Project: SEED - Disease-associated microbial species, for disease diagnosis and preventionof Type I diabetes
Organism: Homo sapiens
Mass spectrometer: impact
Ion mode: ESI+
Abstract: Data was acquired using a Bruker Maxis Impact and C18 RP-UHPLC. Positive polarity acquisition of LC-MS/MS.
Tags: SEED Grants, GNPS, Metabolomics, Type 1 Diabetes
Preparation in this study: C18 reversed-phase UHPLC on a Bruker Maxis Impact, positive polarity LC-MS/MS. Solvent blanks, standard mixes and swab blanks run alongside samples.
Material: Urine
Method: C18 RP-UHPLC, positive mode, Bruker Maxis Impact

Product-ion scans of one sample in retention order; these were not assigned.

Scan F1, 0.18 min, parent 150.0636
mz        I(rel)
105.036   999
95.049    280
77.038    150
106.039   84
97.009    65
105.010   44

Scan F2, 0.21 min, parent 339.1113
mz        I(rel)
337.105   999
149.060   170
279.072   164
225.064   156
105.033   130
199.046   129
302.927   92
287.943   75
303.928   72
312.930   69
242.950   68
317.922   64
163.073   63
277.942   62
255.943   60
299.921   57
269.088   56
283.927   54

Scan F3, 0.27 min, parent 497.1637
mz        I(rel)
497.163   999
112.896   57
201.935   47
122.924   41
184.076   41
329.008   37
104.107   36
114.892   31
261.930   27
423.148   20
331.018   19
332.004   18
245.954   18
125.001   17
165.976   17
205.995   16
166.959   15
250.983   15

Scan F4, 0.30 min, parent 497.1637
mz        I(rel)
497.164   999
122.924   161
104.107   75
329.013   68
112.896   65
285.029   59
201.934   54
114.895   46
332.999   44
236.912   42
250.977   42
289.057   40
397.062   39

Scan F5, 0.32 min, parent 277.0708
mz        I(rel)
191.077   999
133.035   519
129.004   344
173.066   330
161.031   321
145.035   271
171.052   266
130.087   261
189.062   260
144.103   257
151.047   254
161.066   254
147.014   248
131.019   238
192.080   220
173.030   219
101.009   216
115.026   215

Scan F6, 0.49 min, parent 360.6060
mz        I(rel)
168.056   999
249.082   653
163.076   633
240.075   580
155.048   562
105.034   531
175.027   483
193.039   462
177.061   443
269.186   437
97.029    320
139.035   313
148.039   303
146.043   264
98.977    258
143.070   256
162.055   241
120.082   218

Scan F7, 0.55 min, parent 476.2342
mz        I(rel)
143.071   999
249.082   505
185.082   379
113.060   359
240.077   339
97.029    287
395.123   173
203.092   159
250.088   150
155.071   150
127.039   148
377.113   139
85.028    137
168.056   137
161.083   135
144.074   125
101.060   124
167.072   118

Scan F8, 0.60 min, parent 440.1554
mz        I(rel)
143.071   999
240.077   623
301.087   536
249.082   475
337.082   459
330.110   343
259.051   338
440.155   332
113.059   329
229.067   293
185.081   282
292.086   268
148.039   259
220.062   258
319.071   239
127.039   235
350.123   211
97.029    207

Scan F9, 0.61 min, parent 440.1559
mz        I(rel)
143.071   999
337.083   887
240.078   855
301.087   810
249.081   690
259.051   613
229.067   603
440.157   587
330.108   573
220.061   554
319.072   552
97.029    508
113.060   497
292.083   469
185.081   456
350.125   384
85.029    368
148.040   318

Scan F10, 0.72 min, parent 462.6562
mz        I(rel)
359.130   999
269.098   715
240.078   261
249.082   251
350.124   249
360.136   228
329.122   220
168.056   189
143.071   148
278.100   117
231.071   117
193.040   110
335.105   109
277.059   89
259.052   86
175.030   86
195.059   86
148.038   83

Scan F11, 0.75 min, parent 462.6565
mz        I(rel)
359.130   999
269.097   663
249.082   258
350.124   236
168.056   195
360.133   158
240.077   155
278.104   147
175.029   145
329.122   135
148.039   131
177.059   123
277.062   116
259.049   114
97.029    101
193.041   100
231.068   98
127.039   96

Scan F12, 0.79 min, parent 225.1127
mz        I(rel)
161.108   999
146.061   911
126.056   323
207.115   243
160.112   239
223.145   205
105.069   161
134.061   158
220.028   123
128.050   117
192.050   110
150.055   105
137.108   105
174.986   99
105.037   96
152.072   94
136.075   93
149.106   91

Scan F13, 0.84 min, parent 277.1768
mz        I(rel)
100.076   999
118.087   793
234.953   444
259.116   188
189.043   152
275.111   138
82.064    135
252.965   132
171.033   114
231.080   108
207.054   102
216.942   102
128.070   90
105.035   85
234.161   78
112.078   76
132.083   75
261.124   67

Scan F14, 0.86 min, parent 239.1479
mz        I(rel)
193.135   999
151.122   251
105.036   243
237.163   212
163.123   178
122.083   119
123.047   119
95.049    111
108.046   110
135.093   105
194.136   103
121.066   99
163.083   98
134.061   98
219.117   86
109.075   86
161.107   84
120.080   82

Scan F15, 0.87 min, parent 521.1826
mz        I(rel)
330.109   999
337.106   580
240.078   516
321.102   490
440.157   406
188.070   311
301.089   299
359.130   290
249.083   282
521.184   225
269.101   212
365.136   202
300.098   180
331.110   155
411.138   150
220.061   136
441.162   136
229.067   132

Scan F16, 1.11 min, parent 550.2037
mz        I(rel)
337.106   999
350.125   506
550.207   489
359.132   353
330.112   311
338.108   250
269.098   244
249.083   210
240.078   201
321.107   199
301.089   185
440.159   112
97.029    104
220.062   103
143.072   97
300.100   90
233.081   88
440.660   81

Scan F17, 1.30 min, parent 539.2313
mz        I(rel)
539.234   999
337.106   501
338.109   95
301.128   75
359.134   60
319.136   59
225.110   52
261.097   45
479.210   43
365.136   34
240.078   29
521.220   28
440.156   28
350.125   25
301.089   22
269.098   22
223.096   21
226.117   20

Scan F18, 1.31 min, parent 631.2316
mz        I(rel)
631.231   999
321.104   840
330.108   801
301.088   597
411.136   567
440.159   489
350.124   450
240.078   394
521.183   355
431.153   325
337.100   291
359.128   261
249.083   255
143.070   233
269.097   228
292.085   216
229.067   183
431.653   158

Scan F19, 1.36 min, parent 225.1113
mz        I(rel)
162.056   999
210.045   216
116.050   180
144.045   162
134.061   137
210.077   124
220.029   122
225.111   114
192.035   108
174.984   102
202.018   90
163.059   78
208.030   69
184.969   66
184.006   56
107.049   53
221.031   51
152.070   47

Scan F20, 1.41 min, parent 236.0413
mz        I(rel)
162.056   999
144.046   222
210.046   174
146.060   141
220.031   137
228.057   116
116.050   103
120.081   85
134.060   79
147.066   74
105.034   67
216.944   62
218.008   60
151.125   58
174.024   57
163.058   56
118.067   56
103.056   54

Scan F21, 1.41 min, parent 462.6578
mz        I(rel)
359.130   999
269.098   681
360.138   465
261.112   390
350.126   300
282.032   269
168.056   241
162.057   206
240.079   189
249.085   187
278.104   183
259.049   151
229.067   105
329.119   104
217.040   104
264.023   103
337.082   92
190.051   89

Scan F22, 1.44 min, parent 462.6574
mz        I(rel)
359.132   999
269.099   729
261.112   558
360.138   422
282.031   285
350.126   219
240.075   157
168.056   157
278.104   154
162.055   137
329.120   130
249.082   125
223.096   124
231.071   94
259.051   91
177.061   87
225.111   85
264.021   85

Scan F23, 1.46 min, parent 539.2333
mz        I(rel)
539.233   999
337.107   775
338.110   133
162.057   89
282.031   84
225.110   72
453.062   52
521.223   36
479.208   36
223.097   34
301.127   28
319.138   27
139.040   27
208.061   26
190.050   25
339.113   24
264.017   24
240.080   21

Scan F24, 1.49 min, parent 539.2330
mz        I(rel)
539.233   999
337.107   777
338.110   154
162.056   95
282.030   84
225.112   72
208.061   50
453.063   48
521.221   46
223.096   33
264.019   32
190.050   31
479.210   31
339.112   28
139.040   27
319.143   24
301.126   23
471.075   22

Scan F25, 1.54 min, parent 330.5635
mz        I(rel)
162.056   999
282.031   502
149.061   196
264.021   188
256.051   174
238.039   164
220.030   111
300.041   107
163.060   86
254.036   84
210.045   80
228.057   77
202.020   64
246.009   56
283.034   56
190.050   47
144.046   47
192.037   43

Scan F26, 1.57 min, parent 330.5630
mz        I(rel)
162.056   999
282.030   485
264.019   200
149.061   183
256.051   171
238.040   145
163.059   107
220.030   94
254.036   84
300.040   81
210.046   78
228.057   77
202.020   77
236.027   61
246.009   58
190.052   57
283.035   54
134.060   50

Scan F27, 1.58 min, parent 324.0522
mz        I(rel)
162.057   999
282.032   504
261.032   203
233.038   194
264.020   170
246.046   156
256.046   150
238.041   144
252.046   140
296.034   134
257.074   129
308.030   118
246.010   113
279.998   111
220.032   106
228.056   100
192.035   97
295.020   91

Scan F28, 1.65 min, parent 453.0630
mz        I(rel)
282.031   999
264.020   350
300.040   196
256.050   188
162.056   145
238.042   127
283.035   116
453.063   112
246.010   104
265.022   56
220.029   54
273.026   53
210.045   47
223.095   46
254.036   43
202.020   37
228.055   32
223.071   29

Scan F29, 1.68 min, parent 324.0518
mz        I(rel)
162.056   999
282.031   631
252.046   241
238.041   208
256.049   169
264.017   161
300.038   157
322.213   149
208.058   103
246.010   100
163.058   97
220.031   94
228.057   94
239.059   80
296.034   77
257.072   71
322.123   70
190.049   69

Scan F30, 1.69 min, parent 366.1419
mz        I(rel)
282.031   999
264.021   433
162.056   270
256.050   223
366.145   203
238.037   184
268.041   180
300.040   169
136.077   141
220.028   129
283.035   113
273.026   103
157.084   97
224.050   96
105.031   95
246.010   93
198.115   79
208.062   78

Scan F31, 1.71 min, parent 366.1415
mz        I(rel)
282.030   999
264.019   301
162.058   274
300.041   242
256.049   198
366.138   133
137.062   132
246.006   128
223.094   110
283.036   94
238.035   89
120.080   79
136.077   77
243.102   70
228.056   67
268.042   66
110.069   65
220.034   64

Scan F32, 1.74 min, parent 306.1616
mz        I(rel)
282.031   999
306.163   810
162.056   793
256.050   378
238.040   312
264.019   242
220.029   232
254.035   211
163.059   189
210.043   174
228.055   173
202.018   168
283.034   150
300.038   129
246.007   99
192.036   91
236.024   87
239.042   63

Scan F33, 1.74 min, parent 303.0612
mz        I(rel)
162.056   999
282.031   505
256.051   288
137.061   224
264.021   183
238.040   182
220.029   124
254.036   113
300.042   105
228.057   99
163.058   97
236.038   93
202.020   87
210.045   81
283.032   76
192.035   73
246.010   62
144.045   59

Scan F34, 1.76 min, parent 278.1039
mz        I(rel)
234.954   999
107.050   410
201.046   384
252.963   319
162.057   299
245.036   279
224.050   251
147.012   229
183.035   226
208.058   219
165.024   203
264.019   189
220.030   180
238.042   179
105.034   174
256.051   173
98.977    166
133.019   165

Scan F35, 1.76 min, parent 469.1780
mz        I(rel)
467.190   999
330.111   734
269.100   712
249.081   549
282.032   533
240.077   522
261.109   450
359.128   422
321.104   403
469.176   343
162.055   335
337.106   274
278.101   219
350.119   212
379.147   207
300.096   200
217.039   187
267.157   171

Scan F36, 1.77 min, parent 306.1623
mz        I(rel)
306.162   999
282.032   598
162.056   526
256.052   370
264.020   337
238.041   269
220.031   221
254.036   158
210.045   153
236.025   148
202.019   143
300.041   133
163.060   123
246.010   118
137.061   110
228.053   88
283.034   82
217.039   73

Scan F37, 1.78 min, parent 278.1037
mz        I(rel)
234.953   999
252.964   278
245.034   256
201.046   247
107.050   220
165.023   194
183.035   184
256.050   182
98.977    162
216.944   144
112.992   139
254.037   132
215.026   130
147.014   121
264.023   121
210.043   119
175.027   115
238.039   114

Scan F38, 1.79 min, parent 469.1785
mz        I(rel)
330.111   999
467.191   863
240.077   679
469.180   537
269.099   488
249.083   400
359.131   275
278.105   248
282.030   248
261.113   201
379.149   195
350.127   193
321.111   178
143.073   175
220.062   170
259.052   159
331.117   156
127.040   146

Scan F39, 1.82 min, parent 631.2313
mz        I(rel)
631.232   999
330.110   787
411.137   756
321.106   611
440.157   499
240.078   464
350.128   396
431.152   362
301.087   346
331.119   251
249.081   247
269.097   245
521.180   238
483.157   232
521.690   210
431.652   201
337.100   196
550.206   181

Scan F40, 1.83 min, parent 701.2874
mz        I(rel)
701.287   999
359.132   77
435.156   30
423.149   26
350.129   25
143.071   21
550.202   20
185.083   18
521.224   16
330.108   16
269.100   16
469.179   14
360.138   14
337.113   12
361.141   12
240.079   11
683.270   11
379.149   10

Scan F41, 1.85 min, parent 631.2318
mz        I(rel)
631.232   999
330.110   645
411.137   609
321.104   566
350.125   464
440.158   414
301.088   331
240.079   269
337.093   216
249.084   211
339.110   208
483.151   188
412.141   179
431.151   176
359.133   162
143.071   157
331.115   155
300.099   152

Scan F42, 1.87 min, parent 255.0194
mz        I(rel)
234.953   999
107.050   410
252.966   309
215.025   253
105.034   231
110.072   204
216.945   181
197.015   158
236.954   123
183.032   114
201.045   107
235.958   95
189.053   79
151.034   76
179.005   72
208.086   67
219.056   66
165.024   62

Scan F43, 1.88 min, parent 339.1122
mz        I(rel)
337.107   999
105.034   118
245.033   116
339.114   115
113.059   95
143.071   90
163.082   85
137.060   84
183.030   73
144.083   68
177.140   61
203.064   57
258.964   52
337.198   50
107.051   50
217.038   49
201.047   49
97.027    48

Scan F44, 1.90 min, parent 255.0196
mz        I(rel)
234.953   999
107.050   396
252.964   364
215.024   257
110.072   246
201.045   184
236.950   173
197.012   172
165.023   156
216.942   142
179.003   141
183.032   141
105.037   134
235.955   119
147.013   113
198.932   105
219.056   101
217.040   93

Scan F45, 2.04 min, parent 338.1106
mz        I(rel)
221.071   999
338.110   982
203.059   850
185.050   473
137.062   378
143.071   378
234.126   350
120.081   273
185.083   255
215.023   255
107.052   221
258.972   217
97.030    204
180.072   204
162.056   192
318.191   183
269.087   170
239.091   161

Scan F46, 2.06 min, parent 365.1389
mz        I(rel)
365.140   999
207.056   216
220.135   213
321.126   211
251.084   209
283.088   156
233.076   153
277.098   132
120.082   132
223.064   103
265.076   101
181.048   89
347.161   81
189.047   75
84.083    71
269.101   69
153.057   64
363.198   61

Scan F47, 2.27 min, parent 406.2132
mz        I(rel)
126.093   999
154.088   751
251.130   217
283.089   184
84.084    138
235.122   129
155.091   119
253.134   106
209.082   102
265.078   97
127.094   95
110.072   89
291.148   86
116.072   71
223.067   69
105.033   63
248.147   63
406.216   62

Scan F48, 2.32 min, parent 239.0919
mz        I(rel)
175.125   999
221.130   412
107.061   406
105.034   343
163.076   141
176.127   125
159.046   119
237.163   117
215.026   111
120.083   104
197.014   87
108.062   84
181.049   84
193.140   84
119.063   80
147.090   74
91.055    69
150.056   67

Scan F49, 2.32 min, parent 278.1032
mz        I(rel)
234.955   999
252.967   266
98.976    244
128.988   166
234.094   166
216.944   152
146.998   123
158.999   117
167.071   112
236.955   111
215.027   103
191.060   100
197.013   98
170.058   92
105.038   92
165.010   92
130.068   91
153.058   88

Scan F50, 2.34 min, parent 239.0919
mz        I(rel)
175.125   999
221.132   507
107.061   402
105.036   209
181.054   125
147.093   94
120.083   81
140.073   72
237.163   72
150.096   69
165.029   67
131.050   66
139.087   65
107.087   63
176.129   60
133.078   57
106.068   57
163.077   55

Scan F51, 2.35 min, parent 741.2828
mz        I(rel)
741.283   999
143.072   374
321.107   316
330.109   241
521.185   216
440.159   185
550.211   185
350.127   179
541.207   152
501.162   152
631.232   150
185.084   146
359.131   144
431.152   127
240.079   126
411.138   119
460.177   117
469.182   108

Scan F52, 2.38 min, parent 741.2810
mz        I(rel)
741.281   999
143.072   319
321.107   318
350.126   204
521.187   203
330.111   201
431.154   182
550.209   173
501.161   141
440.160   140
541.204   132
631.237   127
411.137   126
359.133   117
240.080   116
460.178   108
185.083   106
301.089   91

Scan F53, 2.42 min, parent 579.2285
mz        I(rel)
579.228   999
337.107   813
350.129   708
359.132   668
365.140   572
269.100   565
330.110   526
469.181   444
379.148   442
249.083   291
267.124   264
440.161   258
240.077   220
338.113   197
321.108   196
440.663   175
470.188   148
143.072   147

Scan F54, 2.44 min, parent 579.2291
mz        I(rel)
579.229   999
337.109   651
269.100   631
350.127   619
359.134   520
379.147   462
330.111   421
365.139   346
469.181   328
240.081   278
440.157   271
249.085   245
267.122   205
338.108   201
321.105   200
335.103   162
278.106   160
489.197   151

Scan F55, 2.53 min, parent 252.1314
mz        I(rel)
146.062   999
208.058   238
252.130   192
241.039   192
210.051   144
107.052   134
213.048   115
223.030   103
147.066   96
238.045   91
128.049   88
174.058   76
133.000   72
250.184   72
148.113   71
240.057   70
121.070   69
187.029   66

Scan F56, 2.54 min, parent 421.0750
mz        I(rel)
266.037   999
248.027   419
233.082   265
284.048   174
230.016   164
267.040   145
146.061   143
238.041   133
240.056   122
220.031   106
421.073   97
222.047   76
137.063   65
204.036   64
419.258   56
133.067   51
249.029   50
165.094   43

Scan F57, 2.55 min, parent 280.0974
mz        I(rel)
124.089   999
108.046   583
204.047   554
156.014   439
92.050    376
213.117   200
186.036   142
122.073   80
125.091   80
205.049   61
110.061   53
125.073   44
109.049   44
157.018   42
214.119   38
123.080   38
93.054    38
107.057   36

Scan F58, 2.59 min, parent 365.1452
mz        I(rel)
363.166   999
305.161   340
266.037   151
347.171   121
248.026   101
220.138   99
146.062   76
110.073   62
306.169   56
238.043   55
120.082   46
162.092   44
348.177   41
284.049   41
240.060   40
343.147   40
86.098    37
235.055   34

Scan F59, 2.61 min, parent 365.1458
mz        I(rel)
363.167   999
305.161   362
266.037   87
347.172   67
343.149   42
248.027   41
238.043   39
240.056   36
204.036   31
306.163   30
235.055   30
307.130   28
84.081    27
146.062   26
209.080   25
107.052   24
86.098    23
164.108   23

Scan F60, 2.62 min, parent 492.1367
mz        I(rel)
301.077   999
302.079   178
209.082   106
214.050   90
343.148   73
303.074   69
325.135   41
226.028   28
279.096   28
146.065   23
361.157   21

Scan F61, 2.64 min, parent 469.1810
mz        I(rel)
330.111   999
184.099   777
281.140   713
469.181   421
300.102   412
283.156   380
321.106   343
240.079   337
269.100   337
249.084   319
343.150   309
269.178   297
301.077   286
251.128   213
259.052   203
379.147   203
241.145   177
309.172   170

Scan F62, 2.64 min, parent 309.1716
mz        I(rel)
193.136   999
238.159   902
204.049   798
124.088   669
307.091   662
120.045   533
123.082   529
148.052   459
309.171   457
136.040   452
175.125   449
241.112   425
184.009   408
194.140   298
262.195   296
194.166   250
177.143   237
136.077   230

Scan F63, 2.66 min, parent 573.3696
mz        I(rel)
269.178   999
251.167   217
233.157   181
270.182   179
193.125   93
191.146   42
252.171   42
205.163   40
215.146   39
234.159   35
175.114   32
179.110   32
151.114   29
173.135   27
203.146   24
221.157   24
187.150   21
271.185   21

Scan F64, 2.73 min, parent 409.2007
mz        I(rel)
409.195   999
391.199   925
407.195   338
392.202   214
120.084   121
152.109   102
248.150   84
347.175   77
203.083   75
343.149   74
136.076   67
407.154   64
156.077   59
124.039   54
86.097    54
152.074   45
116.070   44
230.143   44

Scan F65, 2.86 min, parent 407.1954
mz        I(rel)
407.195   999
349.190   292
180.080   51
152.084   39
110.071   37
350.192   34
84.083    34
405.219   33
120.084   30
129.106   25
391.196   24
405.175   23
116.074   23
136.080   22
204.091   21
153.104   19
347.176   19
317.133   18

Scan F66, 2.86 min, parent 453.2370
mz        I(rel)
453.237   999
435.226   515
451.221   278
225.114   161
436.230   149
309.081   120
341.110   100
326.084   76
313.112   71
369.101   54
120.082   52
351.092   51
151.042   42
251.128   41
391.197   38
208.099   32
267.162   32
323.098   31

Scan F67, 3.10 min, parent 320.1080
mz        I(rel)
164.074   999
136.078   334
124.078   274
98.977    217
167.074   190
182.085   171
159.093   153
122.062   119
138.094   106
276.211   100
249.116   100
116.988   89
132.084   71
159.000   70
165.071   69
135.000   65
150.060   63
187.079   60

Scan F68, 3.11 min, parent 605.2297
mz        I(rel)
605.230   999
249.117   195
495.161   63
250.120   47
445.190   46
206.122   33
167.073   31
521.193   25
320.105   20
590.208   19
602.222   19
521.697   19
496.166   18
425.251   18
251.123   17
277.196   17
219.106   16
234.136   16

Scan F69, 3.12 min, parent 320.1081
mz        I(rel)
164.074   999
136.078   497
124.078   344
182.085   147
159.095   93
98.978    80
167.073   70
116.987   57
276.212   55
165.076   45
96.084    45
132.083   44
122.063   43
138.095   43
249.116   41
144.083   40
187.081   34
150.094   32

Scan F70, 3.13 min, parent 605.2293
mz        I(rel)
605.230   999
445.191   307
249.117   115
206.122   110
182.085   85
167.074   73
425.252   72
291.128   62
277.197   62
444.183   58
446.195   56
189.056   53
442.278   48
234.138   46
365.144   43
345.146   40
379.124   36
369.232   32

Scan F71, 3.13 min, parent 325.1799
mz        I(rel)
164.074   999
136.078   401
124.078   184
182.085   147
165.077   71
137.081   34
122.063   22
323.153   21

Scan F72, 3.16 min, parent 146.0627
mz        I(rel)
91.056    999
117.059   739
118.067   682
92.061    64
119.068   61
90.047    58
105.037   39
89.040    39
116.051   35
65.038    32
144.048   30
146.064   21

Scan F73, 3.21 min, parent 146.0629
mz        I(rel)
91.055    999
117.059   761
118.067   727
119.069   108
90.048    89
105.037   51
92.059    47
89.039    39
116.050   26
144.048   26
65.039    20

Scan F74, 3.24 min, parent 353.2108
mz        I(rel)
164.074   999
136.078   431
210.116   414
351.184   311
165.058   239
126.094   188
182.085   91
137.063   82
123.057   78
151.078   63
211.120   63
194.120   54
333.177   49
141.070   48
192.144   47
181.053   46
158.157   42
120.083   40
